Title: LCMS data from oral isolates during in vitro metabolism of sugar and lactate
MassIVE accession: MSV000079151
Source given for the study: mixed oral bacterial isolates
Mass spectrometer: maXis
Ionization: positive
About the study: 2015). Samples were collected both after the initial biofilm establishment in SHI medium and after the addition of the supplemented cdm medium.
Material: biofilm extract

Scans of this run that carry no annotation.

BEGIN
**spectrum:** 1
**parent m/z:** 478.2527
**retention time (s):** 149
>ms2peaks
478.2476 (100)
476.2125 (29)
470.2399 (33)
469.2395 (38)
459.2145 (27)
433.7259 (56)
405.2155 (56)
399.1930 (21)
387.6642 (33)
358.1777 (25)
357.1777 (29)
295.2064 (23)
244.1306 (27)
242.1131 (43)
218.1113 (25)
187.1086 (75)
171.0800 (28)
147.0757 (36)
END

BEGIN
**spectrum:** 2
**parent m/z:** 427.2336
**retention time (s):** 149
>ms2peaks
425.2099 (14)
381.1234 (8)
377.8397 (8)
366.1101 (10)
364.7120 (7)
364.2004 (26)
363.7006 (59)
363.1986 (100)
305.1398 (7)
285.1684 (8)
256.1617 (8)
255.1429 (10)
203.1047 (20)
171.0766 (21)
166.9050 (8)
157.0956 (7)
143.0817 (27)
129.0650 (8)
END

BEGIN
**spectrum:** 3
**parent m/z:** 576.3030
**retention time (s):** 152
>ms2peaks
576.2977 (100)
574.7263 (19)
518.2693 (14)
508.7806 (15)
507.0942 (14)
421.1622 (14)
405.7170 (16)
314.1639 (30)
300.1517 (13)
266.1211 (13)
235.1165 (33)
217.1190 (28)
207.1264 (20)
179.1175 (13)
171.1145 (15)
155.0808 (13)
143.0874 (15)
101.0739 (14)
END

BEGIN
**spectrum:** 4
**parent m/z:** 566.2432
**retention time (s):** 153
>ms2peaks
564.2773 (100)
534.2388 (49)
517.2233 (43)
475.2014 (53)
474.1954 (44)
458.9994 (44)
443.6734 (38)
417.0919 (44)
403.0476 (43)
394.1436 (40)
364.1025 (38)
361.1389 (41)
317.1368 (41)
311.1207 (42)
281.1366 (40)
250.1124 (41)
197.1392 (40)
143.1159 (55)
END

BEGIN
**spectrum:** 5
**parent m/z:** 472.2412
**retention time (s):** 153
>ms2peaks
472.2398 (15)
467.9106 (4)
453.8503 (4)
379.7066 (4)
325.1905 (5)
304.1369 (8)
303.1354 (27)
302.1337 (100)
296.1715 (4)
271.0969 (4)
268.1633 (11)
205.0806 (6)
189.0849 (8)
173.0891 (7)
170.0551 (5)
155.0815 (7)
143.1182 (6)
129.1013 (6)
END

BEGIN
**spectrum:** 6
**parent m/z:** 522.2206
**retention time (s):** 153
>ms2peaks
522.2154 (17)
516.7208 (5)
432.1002 (6)
379.6911 (5)
341.0818 (5)
320.1298 (5)
319.1304 (9)
318.1290 (100)
280.0996 (5)
272.1317 (5)
266.0936 (5)
189.0806 (7)
177.1013 (5)
171.0755 (19)
170.0426 (5)
145.0580 (6)
143.0804 (7)
120.0799 (14)
END

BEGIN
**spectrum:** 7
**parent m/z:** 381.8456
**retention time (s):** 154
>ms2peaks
381.8449 (100)
378.8677 (26)
377.1754 (15)
372.8466 (16)
370.6595 (17)
363.1795 (26)
345.1627 (19)
314.1726 (17)
270.8119 (26)
266.1254 (23)
252.1039 (16)
239.0945 (23)
235.1157 (25)
217.1144 (18)
182.9599 (16)
182.0787 (32)
155.0900 (21)
110.0727 (24)
END

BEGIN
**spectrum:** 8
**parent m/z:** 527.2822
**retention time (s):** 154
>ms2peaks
527.2809 (28)
504.6097 (18)
485.7009 (16)
459.2379 (15)
445.2088 (16)
435.2583 (16)
358.1783 (42)
357.1766 (100)
347.1288 (16)
335.1795 (18)
294.1098 (16)
286.1256 (17)
203.1019 (58)
187.1053 (27)
171.0793 (23)
155.0796 (28)
143.0854 (15)
127.0877 (23)
END

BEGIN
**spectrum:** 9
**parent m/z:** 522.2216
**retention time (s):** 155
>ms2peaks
522.2187 (11)
516.7388 (4)
444.2451 (4)
432.1094 (5)
332.1439 (6)
320.1310 (8)
319.1316 (14)
318.1284 (100)
205.0803 (7)
189.0861 (4)
187.0754 (7)
178.1067 (4)
177.1034 (11)
171.0777 (17)
148.0607 (9)
143.0831 (13)
131.1171 (6)
120.0816 (5)
END

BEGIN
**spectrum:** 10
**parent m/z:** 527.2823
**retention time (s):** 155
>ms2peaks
527.2759 (26)
437.5283 (15)
437.2078 (13)
417.1730 (13)
401.1889 (20)
394.8272 (17)
387.0597 (14)
358.1752 (21)
357.1798 (100)
334.1815 (14)
247.1093 (15)
244.1356 (14)
203.1055 (15)
188.1103 (24)
187.1087 (44)
171.0744 (19)
141.0662 (13)
129.0991 (19)
END

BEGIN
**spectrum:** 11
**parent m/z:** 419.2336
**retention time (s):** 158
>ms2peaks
419.2278 (10)
400.2294 (8)
335.1806 (8)
334.6796 (45)
334.1792 (100)
312.1630 (10)
303.0612 (9)
268.1314 (8)
255.1437 (12)
251.0829 (8)
240.1882 (7)
237.1107 (6)
225.1305 (6)
175.1154 (8)
171.1133 (8)
171.0774 (9)
155.0817 (9)
143.1176 (14)
END

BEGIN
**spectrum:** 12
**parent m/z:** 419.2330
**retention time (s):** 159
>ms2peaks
419.2385 (6)
400.2287 (9)
348.0528 (8)
335.1814 (20)
334.6801 (36)
334.1788 (100)
329.1969 (5)
312.1678 (8)
283.1463 (6)
255.1453 (5)
249.1454 (6)
226.1189 (8)
212.1369 (5)
173.0908 (6)
171.1118 (6)
143.1178 (19)
143.0804 (6)
140.0863 (7)
END

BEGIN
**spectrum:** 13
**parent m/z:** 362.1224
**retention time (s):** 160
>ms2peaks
345.1997 (14)
320.9879 (16)
314.0586 (17)
310.1245 (15)
303.0700 (34)
285.0570 (15)
257.0808 (74)
256.0685 (15)
249.0736 (25)
248.1898 (14)
248.0719 (57)
210.0783 (17)
185.0548 (15)
183.1026 (14)
181.0972 (100)
181.0670 (17)
163.0726 (14)
149.0205 (15)
END

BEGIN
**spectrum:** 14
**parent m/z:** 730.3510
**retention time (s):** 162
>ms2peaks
730.3509 (48)
728.3264 (74)
696.1580 (49)
671.3226 (46)
622.0279 (100)
548.7568 (40)
519.2573 (40)
513.2478 (43)
510.2494 (59)
469.7252 (41)
423.6735 (40)
384.4682 (43)
362.6873 (40)
356.6635 (40)
341.1812 (40)
327.1716 (62)
187.0725 (64)
159.0834 (47)
END

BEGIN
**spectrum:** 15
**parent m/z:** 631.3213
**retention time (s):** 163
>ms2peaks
631.3128 (100)
628.2667 (15)
612.2129 (16)
586.2626 (20)
572.8478 (14)
523.7294 (14)
497.2768 (18)
476.2561 (13)
415.8896 (13)
413.7090 (14)
407.1452 (15)
394.6692 (16)
361.6961 (23)
321.1770 (16)
315.1377 (14)
270.1410 (14)
187.0691 (20)
159.0737 (21)
END

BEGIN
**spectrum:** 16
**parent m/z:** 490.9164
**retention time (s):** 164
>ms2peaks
489.2462 (29)
486.7674 (21)
453.7602 (43)
453.2549 (34)
452.7502 (100)
419.4648 (22)
409.1837 (30)
383.2050 (22)
376.2156 (44)
329.1979 (22)
280.1697 (26)
254.1459 (22)
245.1143 (21)
244.1276 (22)
197.1285 (28)
169.1296 (39)
155.0829 (32)
127.0824 (29)
END

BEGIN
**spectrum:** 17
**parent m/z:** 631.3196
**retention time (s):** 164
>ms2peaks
631.3157 (100)
629.2686 (20)
581.6458 (12)
554.3264 (17)
538.2897 (10)
494.2577 (13)
484.6621 (10)
477.2164 (10)
446.2193 (11)
435.4702 (11)
433.2346 (12)
414.1665 (10)
362.6987 (12)
284.1217 (10)
283.1348 (14)
226.1187 (26)
157.1356 (12)
155.0788 (11)
END

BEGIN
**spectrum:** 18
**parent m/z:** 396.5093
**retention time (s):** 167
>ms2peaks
390.6702 (39)
381.8453 (100)
377.7778 (39)
377.0153 (40)
340.8136 (40)
339.1146 (34)
338.7959 (37)
337.1239 (39)
333.1329 (40)
332.1267 (35)
298.1768 (41)
247.0857 (45)
246.0804 (52)
241.0897 (38)
238.0845 (53)
218.0327 (38)
215.1389 (63)
143.0897 (34)
END

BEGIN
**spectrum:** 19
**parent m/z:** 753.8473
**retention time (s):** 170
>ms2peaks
753.8531 (100)
670.3323 (40)
625.2918 (37)
585.2524 (51)
499.2419 (54)
415.1822 (55)
399.2146 (31)
398.1969 (78)
381.1683 (35)
380.1839 (43)
319.1330 (32)
318.1280 (29)
301.1458 (36)
299.1416 (46)
252.1244 (37)
244.1324 (35)
188.1022 (32)
171.0752 (44)
END

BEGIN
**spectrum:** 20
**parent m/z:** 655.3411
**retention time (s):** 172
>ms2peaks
655.3402 (100)
622.0224 (15)
581.9196 (13)
487.2506 (14)
486.2361 (16)
485.2347 (52)
332.1480 (41)
316.1679 (13)
315.1664 (15)
300.1338 (13)
268.1281 (13)
226.1189 (18)
218.1092 (21)
187.1046 (20)
171.0795 (26)
169.0956 (17)
143.1207 (13)
142.1059 (13)
END

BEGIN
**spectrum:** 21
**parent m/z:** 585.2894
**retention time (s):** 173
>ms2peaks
585.2879 (34)
562.7614 (14)
548.5612 (15)
544.1884 (25)
469.6818 (13)
461.5227 (13)
460.1001 (13)
414.1342 (16)
400.2278 (17)
399.2202 (100)
287.1736 (16)
286.1783 (20)
262.1769 (13)
230.1552 (18)
229.1532 (41)
187.0703 (15)
171.0696 (14)
159.0800 (13)
END

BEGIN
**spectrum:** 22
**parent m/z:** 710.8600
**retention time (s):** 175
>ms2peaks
710.8563 (100)
709.3240 (26)
699.8176 (16)
671.0734 (16)
669.8469 (19)
639.2534 (15)
638.1168 (19)
633.5451 (18)
591.2462 (16)
590.5399 (19)
583.2164 (16)
498.2461 (30)
408.2180 (26)
398.2385 (19)
358.7111 (15)
287.1380 (22)
256.1306 (37)
183.1452 (26)
END

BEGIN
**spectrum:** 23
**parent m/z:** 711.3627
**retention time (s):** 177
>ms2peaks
661.8152 (62)
659.1556 (61)
629.2993 (76)
626.9002 (64)
619.7850 (70)
592.7714 (64)
572.7383 (89)
524.7957 (84)
521.4955 (70)
498.2461 (65)
470.5663 (67)
466.1995 (68)
456.0195 (100)
409.8563 (78)
288.1573 (60)
198.1183 (62)
198.0931 (74)
183.1542 (70)
END

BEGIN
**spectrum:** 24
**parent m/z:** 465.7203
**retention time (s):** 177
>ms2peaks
465.7177 (100)
463.4400 (20)
446.2047 (16)
445.1746 (25)
417.1813 (16)
410.1424 (17)
399.7978 (17)
375.1907 (17)
374.1214 (17)
373.1221 (28)
337.1714 (19)
333.1055 (16)
287.0107 (15)
229.1602 (16)
193.9970 (30)
189.0848 (38)
120.0816 (16)
104.0507 (18)
END

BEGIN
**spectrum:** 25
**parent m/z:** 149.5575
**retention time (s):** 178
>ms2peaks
148.0310 (7)
140.9505 (8)
136.1051 (17)
135.1031 (100)
134.0977 (36)
133.1165 (7)
132.0031 (9)
130.9988 (13)
122.0987 (8)
121.0826 (8)
120.0820 (10)
120.0468 (9)
115.0541 (7)
110.9780 (11)
107.0728 (12)
107.0543 (7)
103.0543 (16)
96.0499 (11)
END

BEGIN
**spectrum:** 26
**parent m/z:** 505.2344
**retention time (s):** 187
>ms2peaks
505.2310 (31)
495.2609 (13)
398.7917 (13)
331.1173 (74)
314.1100 (20)
313.1048 (100)
303.1245 (39)
296.0991 (15)
295.0975 (39)
285.1100 (49)
268.1039 (14)
267.1010 (29)
249.0874 (28)
244.1276 (14)
223.0257 (14)
171.0780 (15)
159.0080 (13)
131.0010 (15)
END

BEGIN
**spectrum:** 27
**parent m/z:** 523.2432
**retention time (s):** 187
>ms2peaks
523.2409 (37)
521.2059 (31)
505.2286 (57)
495.3140 (21)
494.2123 (21)
493.2047 (64)
475.1969 (24)
380.1927 (22)
334.6620 (22)
331.1153 (46)
313.1078 (58)
303.1235 (19)
285.0871 (28)
267.0993 (34)
245.1336 (22)
244.1287 (100)
211.1454 (42)
147.0781 (24)
END

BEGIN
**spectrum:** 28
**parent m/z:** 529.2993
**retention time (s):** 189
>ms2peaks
529.2938 (30)
509.2344 (12)
440.2506 (20)
417.2114 (9)
360.1927 (15)
359.1910 (100)
325.1489 (8)
270.1417 (14)
268.1395 (9)
242.1483 (12)
226.1158 (7)
212.1139 (7)
172.0762 (8)
171.0757 (98)
155.0792 (9)
143.1170 (8)
143.0804 (30)
129.1022 (9)
END

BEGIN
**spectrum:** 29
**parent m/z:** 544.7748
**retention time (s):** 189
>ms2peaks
544.7697 (44)
529.3055 (7)
466.7252 (7)
466.2225 (12)
465.7146 (25)
443.7311 (20)
443.2274 (61)
442.7278 (100)
372.2197 (7)
301.1823 (18)
301.1136 (7)
244.1650 (7)
226.1531 (6)
177.0991 (12)
171.0755 (15)
129.1026 (8)
127.0848 (9)
120.0802 (13)
END

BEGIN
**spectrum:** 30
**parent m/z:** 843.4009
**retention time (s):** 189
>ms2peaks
843.4002 (100)
835.4205 (25)
832.3741 (25)
779.3896 (35)
779.3808 (33)
752.3289 (42)
644.0082 (24)
598.2883 (24)
568.2719 (24)
512.2502 (28)
511.2495 (76)
501.2267 (32)
436.2138 (38)
414.1980 (65)
268.1310 (29)
245.1392 (34)
219.1146 (31)
203.0869 (39)
END

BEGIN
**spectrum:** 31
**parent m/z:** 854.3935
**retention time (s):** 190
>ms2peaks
854.3864 (28)
778.3895 (6)
776.8297 (15)
776.3287 (10)
775.8383 (10)
747.1804 (6)
719.1122 (6)
647.7953 (8)
645.9999 (9)
645.0049 (12)
644.5727 (7)
644.1477 (8)
644.0082 (100)
612.6067 (6)
503.4212 (7)
339.1806 (7)
173.0908 (6)
155.0792 (8)
END

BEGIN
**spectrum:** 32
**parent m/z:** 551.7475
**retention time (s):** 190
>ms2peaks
551.7435 (100)
549.7781 (16)
523.2238 (17)
512.7563 (16)
493.2520 (19)
473.6996 (25)
458.1595 (16)
444.1512 (17)
422.6914 (16)
422.1843 (30)
389.1808 (16)
360.6926 (16)
358.1308 (23)
338.1314 (26)
322.0728 (17)
226.1170 (18)
157.0956 (16)
129.1009 (16)
END

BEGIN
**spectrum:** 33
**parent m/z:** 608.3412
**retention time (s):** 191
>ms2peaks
608.3362 (100)
577.5824 (8)
552.9089 (8)
542.6292 (7)
518.2485 (15)
517.7470 (12)
497.2157 (9)
367.2095 (8)
355.1990 (9)
337.2274 (10)
318.1239 (8)
283.1779 (8)
244.1307 (8)
186.0795 (7)
183.1476 (13)
155.0830 (45)
128.0722 (8)
127.0848 (19)
END

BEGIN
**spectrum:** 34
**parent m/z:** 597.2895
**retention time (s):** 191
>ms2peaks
597.2853 (42)
595.3224 (22)
536.1536 (19)
466.7359 (19)
466.2029 (25)
394.6729 (19)
357.2048 (21)
339.2061 (28)
323.1379 (18)
293.1276 (26)
291.1173 (18)
232.0903 (19)
230.1622 (19)
229.1527 (100)
226.1529 (25)
193.0721 (18)
177.0114 (19)
170.1421 (19)
END

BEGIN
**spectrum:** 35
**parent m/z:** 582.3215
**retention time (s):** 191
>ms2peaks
582.3199 (100)
565.5640 (22)
497.2592 (34)
496.7620 (35)
430.1890 (21)
345.1967 (20)
344.1806 (61)
286.1759 (27)
283.1349 (26)
242.1470 (33)
229.1522 (55)
227.1005 (20)
226.1184 (60)
199.1103 (26)
189.0864 (43)
171.0743 (28)
155.0797 (21)
131.1230 (25)
END

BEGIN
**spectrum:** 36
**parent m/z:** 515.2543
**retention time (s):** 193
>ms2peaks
515.2475 (29)
512.6980 (11)
512.2700 (13)
504.2523 (10)
438.2116 (11)
437.7085 (33)
437.2050 (100)
437.1372 (10)
413.4378 (10)
357.9915 (9)
349.1527 (9)
281.0898 (14)
244.1288 (18)
224.1076 (9)
171.0766 (13)
157.1013 (23)
143.0818 (14)
129.1013 (13)
END

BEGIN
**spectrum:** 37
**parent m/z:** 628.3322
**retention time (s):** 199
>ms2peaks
628.3292 (100)
497.2299 (11)
472.6580 (12)
432.3029 (10)
416.2201 (18)
415.2145 (79)
399.2209 (12)
369.2317 (11)
344.1762 (11)
302.1323 (13)
284.1215 (35)
243.1327 (21)
233.1254 (14)
186.1245 (25)
184.0842 (10)
155.0808 (23)
132.0989 (12)
127.0869 (14)
END

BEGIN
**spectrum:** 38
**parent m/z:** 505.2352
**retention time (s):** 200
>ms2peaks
505.2314 (49)
429.2109 (11)
332.1228 (7)
331.1167 (79)
315.1070 (7)
314.1080 (24)
313.1067 (100)
310.8223 (6)
303.1227 (20)
296.0996 (13)
295.0952 (58)
285.1097 (41)
268.1025 (9)
267.1018 (42)
251.1055 (7)
250.0973 (7)
249.0888 (19)
193.1346 (8)
END

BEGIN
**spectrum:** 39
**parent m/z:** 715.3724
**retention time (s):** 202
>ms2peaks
655.3088 (10)
524.2450 (30)
523.2408 (61)
506.2351 (18)
505.3554 (10)
505.2339 (86)
365.1970 (10)
332.1270 (12)
331.1165 (64)
330.0952 (10)
314.1084 (13)
313.1061 (100)
303.1216 (10)
296.1003 (12)
295.0966 (45)
286.1094 (10)
285.1086 (10)
211.1499 (12)
END

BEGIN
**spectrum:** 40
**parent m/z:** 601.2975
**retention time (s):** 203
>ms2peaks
601.2955 (100)
592.2852 (12)
509.2667 (28)
508.7642 (45)
508.2621 (55)
414.2307 (20)
393.2906 (14)
370.2216 (14)
301.1869 (18)
286.1124 (18)
285.1188 (14)
244.1638 (20)
211.1413 (12)
200.1397 (17)
171.0732 (35)
159.0769 (22)
143.0835 (22)
141.0684 (19)
END

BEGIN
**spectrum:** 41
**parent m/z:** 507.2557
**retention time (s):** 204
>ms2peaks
507.2519 (22)
505.2539 (14)
501.7261 (13)
487.5319 (14)
487.1892 (13)
460.7022 (24)
430.2120 (22)
429.7166 (79)
429.2097 (100)
408.6888 (12)
392.8921 (12)
373.0390 (13)
349.6513 (13)
342.1892 (21)
299.1007 (33)
157.0991 (19)
120.0795 (14)
116.0728 (14)
END

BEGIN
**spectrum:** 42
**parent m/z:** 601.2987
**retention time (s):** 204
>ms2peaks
601.2943 (94)
593.3063 (9)
592.7841 (10)
509.2598 (23)
508.7633 (34)
508.2637 (100)
499.7465 (8)
415.2340 (21)
414.2328 (47)
342.1838 (9)
285.1218 (24)
244.1629 (12)
200.1389 (8)
188.1039 (8)
187.0711 (11)
172.0687 (9)
171.0771 (19)
159.0768 (17)
END

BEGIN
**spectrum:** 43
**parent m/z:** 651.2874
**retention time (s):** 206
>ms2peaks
651.2836 (100)
649.3438 (11)
647.7957 (12)
642.2964 (10)
638.7706 (10)
595.3182 (12)
558.2440 (16)
502.2345 (11)
481.2814 (10)
473.7319 (11)
456.2067 (11)
399.1297 (11)
337.0948 (11)
318.1178 (11)
288.1202 (11)
286.0128 (11)
210.9880 (11)
171.0772 (13)
END

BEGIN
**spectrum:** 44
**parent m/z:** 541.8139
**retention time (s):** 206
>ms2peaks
539.7222 (19)
530.2977 (21)
459.1572 (17)
458.6754 (18)
457.4913 (17)
446.5286 (17)
417.7019 (17)
414.1909 (23)
376.1902 (32)
358.1714 (18)
344.1595 (22)
340.8726 (22)
247.1063 (27)
245.1383 (46)
244.1286 (100)
233.1299 (23)
227.1014 (25)
147.0776 (20)
END

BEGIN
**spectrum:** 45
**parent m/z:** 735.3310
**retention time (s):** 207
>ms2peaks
735.3257 (100)
694.3110 (16)
681.7980 (16)
645.0137 (35)
644.0076 (96)
622.0363 (24)
602.2429 (17)
590.5543 (17)
531.2504 (36)
521.2320 (17)
420.6803 (21)
377.0266 (18)
245.0738 (17)
244.0903 (17)
242.1103 (16)
187.0719 (19)
171.0754 (42)
143.0823 (21)
END

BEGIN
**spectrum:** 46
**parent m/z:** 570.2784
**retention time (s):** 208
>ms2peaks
570.2727 (59)
568.2712 (100)
550.7634 (20)
546.2817 (18)
520.8913 (19)
505.7281 (20)
490.0309 (17)
485.7336 (18)
465.2111 (17)
419.4403 (19)
400.6857 (17)
338.1113 (19)
315.2095 (19)
278.9817 (18)
252.0581 (26)
242.1184 (17)
228.0725 (20)
156.1045 (18)
END

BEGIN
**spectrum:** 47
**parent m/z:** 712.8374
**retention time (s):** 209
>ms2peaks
712.8375 (76)
703.8322 (18)
697.2862 (24)
657.5063 (13)
501.2580 (17)
471.2106 (19)
443.2223 (15)
415.2087 (23)
372.1892 (13)
343.1553 (19)
326.1442 (20)
312.1289 (13)
303.1358 (31)
302.1887 (14)
302.1336 (100)
272.1236 (13)
205.0805 (19)
155.0813 (19)
END

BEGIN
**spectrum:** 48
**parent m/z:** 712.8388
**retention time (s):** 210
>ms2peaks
611.3121 (10)
596.2965 (14)
546.2794 (10)
540.2474 (10)
528.2343 (12)
502.5465 (12)
471.2284 (17)
424.1653 (9)
418.2021 (9)
416.1088 (9)
406.1178 (9)
396.2205 (10)
303.1369 (16)
302.1353 (100)
272.1236 (12)
205.0791 (17)
155.0783 (14)
116.0724 (9)
END

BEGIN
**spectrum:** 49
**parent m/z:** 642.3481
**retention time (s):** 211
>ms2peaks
642.3443 (98)
623.2741 (15)
525.2645 (23)
474.2113 (13)
473.6710 (14)
473.2421 (30)
472.2405 (100)
454.2233 (17)
405.9854 (14)
396.2200 (21)
355.1627 (30)
283.1450 (15)
258.1108 (21)
229.1228 (18)
226.1170 (42)
198.1251 (32)
171.0728 (17)
155.0817 (19)
END

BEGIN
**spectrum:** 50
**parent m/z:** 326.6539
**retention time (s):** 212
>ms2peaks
319.6573 (86)
288.0458 (77)
285.2896 (100)
267.1465 (86)
267.1092 (72)
252.1181 (88)
250.1564 (70)
248.0738 (83)
239.0946 (86)
219.0330 (83)
209.0210 (81)
208.1185 (76)
197.1000 (70)
191.0863 (86)
146.0651 (99)
138.0849 (72)
136.0717 (89)
128.1105 (75)
END

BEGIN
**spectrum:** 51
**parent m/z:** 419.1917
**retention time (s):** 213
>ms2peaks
419.1888 (100)
417.2135 (17)
382.1149 (17)
377.0201 (15)
376.7188 (22)
374.8554 (21)
373.9659 (15)
333.9124 (15)
316.0227 (16)
302.1558 (18)
297.1139 (15)
291.8004 (15)
210.0668 (14)
209.0512 (27)
155.0807 (15)
149.0222 (15)
125.0743 (16)
120.0807 (18)
END

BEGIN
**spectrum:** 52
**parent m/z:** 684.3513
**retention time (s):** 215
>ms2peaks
684.3532 (100)
667.2947 (21)
622.0280 (29)
543.7706 (21)
476.2128 (19)
443.3030 (21)
442.2993 (27)
441.2986 (47)
439.1164 (28)
438.1183 (20)
364.0820 (32)
329.1880 (27)
274.1003 (23)
267.1159 (19)
244.1370 (24)
187.0713 (29)
171.0792 (41)
145.0605 (25)
END

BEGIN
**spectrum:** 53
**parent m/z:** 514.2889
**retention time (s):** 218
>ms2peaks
514.2875 (16)
485.2364 (6)
451.2173 (5)
417.0554 (5)
399.6945 (4)
372.1555 (4)
354.6969 (5)
284.1028 (4)
230.1572 (16)
229.1540 (100)
229.1227 (5)
211.1440 (6)
187.0697 (8)
186.1245 (4)
183.1503 (7)
161.0919 (4)
159.0748 (23)
128.0903 (4)
END

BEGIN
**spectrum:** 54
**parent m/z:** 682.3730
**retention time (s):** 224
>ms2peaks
682.3734 (100)
680.8165 (17)
680.3231 (31)
678.9691 (16)
675.6594 (15)
672.3269 (15)
644.0330 (18)
626.9951 (16)
622.0255 (30)
470.4542 (15)
467.7602 (18)
441.2437 (21)
341.1812 (21)
299.1727 (20)
242.1469 (18)
189.0853 (27)
171.0755 (39)
143.0817 (17)
END

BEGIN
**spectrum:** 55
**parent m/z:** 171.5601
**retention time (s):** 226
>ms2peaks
169.0581 (43)
168.0383 (12)
162.0430 (16)
161.0518 (13)
160.0519 (100)
151.0461 (40)
147.0206 (10)
142.0402 (18)
138.0567 (13)
136.0021 (11)
132.0037 (11)
130.0675 (11)
130.0097 (10)
123.0195 (10)
122.9886 (11)
121.0234 (10)
109.0780 (10)
98.0575 (12)
END

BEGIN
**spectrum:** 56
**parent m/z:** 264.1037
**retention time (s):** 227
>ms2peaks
264.1006 (100)
246.1291 (4)
246.0772 (3)
245.1242 (15)
227.1160 (3)
225.0045 (4)
201.1366 (4)
177.0215 (5)
172.1094 (5)
169.0058 (5)
160.0496 (3)
156.0755 (3)
153.0689 (3)
142.0396 (6)
138.0511 (5)
123.0258 (4)
120.0803 (4)
91.0548 (5)
END

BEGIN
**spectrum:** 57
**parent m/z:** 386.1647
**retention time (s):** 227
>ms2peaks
345.0503 (9)
329.0797 (5)
319.0922 (7)
317.0569 (6)
302.0865 (4)
301.0865 (14)
299.0507 (4)
283.0769 (7)
281.0622 (4)
265.1014 (8)
264.1009 (100)
245.1279 (14)
228.0771 (4)
217.1363 (4)
171.0762 (5)
160.0537 (4)
154.0724 (5)
120.0806 (6)
END

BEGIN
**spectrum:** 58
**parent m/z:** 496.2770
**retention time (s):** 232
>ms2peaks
496.2760 (45)
478.2618 (21)
450.2731 (14)
445.5113 (13)
439.5330 (13)
418.0475 (13)
379.1957 (89)
355.7621 (13)
352.2042 (22)
351.2025 (100)
328.2262 (24)
282.1753 (12)
266.1103 (17)
251.1962 (14)
226.1183 (14)
217.1115 (18)
183.1487 (37)
120.0795 (20)
END

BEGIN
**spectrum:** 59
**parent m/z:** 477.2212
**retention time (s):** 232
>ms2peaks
477.2268 (24)
408.9100 (14)
400.8132 (13)
394.4794 (13)
393.1761 (12)
377.0201 (16)
375.6730 (35)
375.1774 (100)
360.1600 (12)
338.6531 (13)
261.1209 (12)
260.1230 (14)
239.2362 (13)
205.0880 (22)
189.0874 (16)
177.0991 (15)
155.0784 (17)
120.0804 (33)
END

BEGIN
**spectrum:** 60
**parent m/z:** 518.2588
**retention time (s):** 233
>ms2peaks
518.2583 (100)
515.7263 (17)
476.8819 (18)
472.7535 (16)
441.2497 (16)
433.1975 (15)
429.6921 (17)
419.1851 (50)
411.0176 (18)
321.9944 (16)
313.2094 (16)
306.1045 (22)
299.9856 (15)
294.1032 (20)
266.1133 (16)
248.1116 (18)
143.0802 (15)
129.1014 (18)
END
